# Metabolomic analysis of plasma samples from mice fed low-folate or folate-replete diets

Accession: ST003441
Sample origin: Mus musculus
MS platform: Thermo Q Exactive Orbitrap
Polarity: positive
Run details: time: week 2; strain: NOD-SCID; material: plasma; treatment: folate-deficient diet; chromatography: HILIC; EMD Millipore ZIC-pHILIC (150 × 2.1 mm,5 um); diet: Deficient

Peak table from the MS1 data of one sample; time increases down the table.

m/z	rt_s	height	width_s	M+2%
251.150	143	4.9e5	15	-
836.410	143	2.9e5	11	-
156.102	143	2.3e5	39	-
795.607	143	2.0e5	11	-
169.086	143	1.7e5	16	-
689.557	143	1.5e5	31	-
767.575	143	1.3e5	7	-
95.085	143	1.1e5	20	-
87.044	144	2.3e5	29	-
146.118	144	1.9e5	36	-
216.123	144	1.7e5	8	-
165.102	144	1.5e5	9	-
151.087	144	1.1e5	7	-
134.027	146	5.7e5	16	-
204.123	146	1.4e5	14	-
123.092	146	1.2e5	8	-
91.054	147	3.3e5	8	-
175.090	147	1.6e5	29	-
249.185	147	1.4e5	19	-
260.186	148	1.2e6	35	-
87.175	148	4.6e5	12	-
166.053	148	2.0e5	11	-
838.558	148	1.7e5	12	-
225.123	148	1.1e5	8	-
181.026	149	8.9e5	11	-
758.496	149	2.6e5	6	-
122.060	149	2.0e5	16	-
126.055	149	1.7e5	20	-
603.534	149	1.1e5	9	-
769.591	150	1.6e5	24	-
202.053	150	1.3e5	9	-
169.097	151	1.2e6	15	-
478.327	151	1.3e5	7	-
105.954	151	1.2e5	7	-
166.123	151	9.1e4	9	-
84.508	153	9.9e5	69	-
91.054	153	5.5e5	25	-
144.102	153	2.0e5	52	-
829.553	153	1.4e5	20	-
156.999	154	2.1e5	9	-
87.623	154	2.0e5	13	-
88.021	154	1.8e5	18	-
172.153	154	1.5e5	39	-
856.579	154	1.2e5	16	-
73.076	154	1.2e5	40	-
154.086	155	2.7e5	20	-
802.626	155	1.5e5	12	-
115.075	155	1.4e5	76	-
123.964	155	1.4e5	23	-
226.107	155	1.2e5	14	-
164.038	155	1.2e5	5	-
151.112	155	1.1e5	25	-
110.071	155	1.1e5	12	-
134.027	156	5.5e5	14	-
126.091	156	1.7e5	15	-
183.113	156	1.5e5	21	-
92.844	156	1.2e5	12	-
155.107	157	4.5e5	144	-
90.290	157	1.7e5	14	-
736.574	157	1.5e5	14	-
136.076	157	1.3e5	22	-
434.334	157	1.3e5	11	-
251.037	158	3.5e5	11	-
176.071	158	2.3e5	28	-
85.076	158	2.2e5	7	-
171.102	158	1.9e5	16	-
116.016	158	1.7e5	15	-
152.071	158	1.6e5	32	-
110.060	158	1.6e5	11	-
100.112	158	1.1e5	12	-
85.065	160	1.9e5	12	-
150.121	160	1.7e5	22	-
86.096	160	1.7e5	35	-
551.391	160	1.6e5	5	-
181.122	160	1.5e5	18	-
139.112	160	1.4e5	8	-
258.170	161	2.3e5	25	-
135.061	162	2.8e5	8	-
203.176	162	1.8e5	12	-
141.091	162	1.5e5	35	-
745.557	162	1.4e5	27	-
198.185	162	1.4e5	13	-
219.174	162	1.3e5	11	-
371.315	162	1.1e5	11	-
132.102	163	1.2e6	15	-
150.027	163	2.7e5	141	-
92.732	163	2.0e5	15	-
227.184	163	1.9e5	6	-
786.673	163	1.8e5	13	-
211.169	163	1.3e5	12	-
173.137	163	1.3e5	172	-
199.108	163	1.3e5	15	-
304.211	163	1.0e5	14	-
97.065	163	9.7e4	21	-
76.039	164	7.6e5	31	-
203.177	164	4.0e5	11	-
123.080	164	1.1e5	15	-
181.097	166	4.9e5	23	-
135.096	166	4.2e5	12	-
205.090	166	3.6e5	31	-
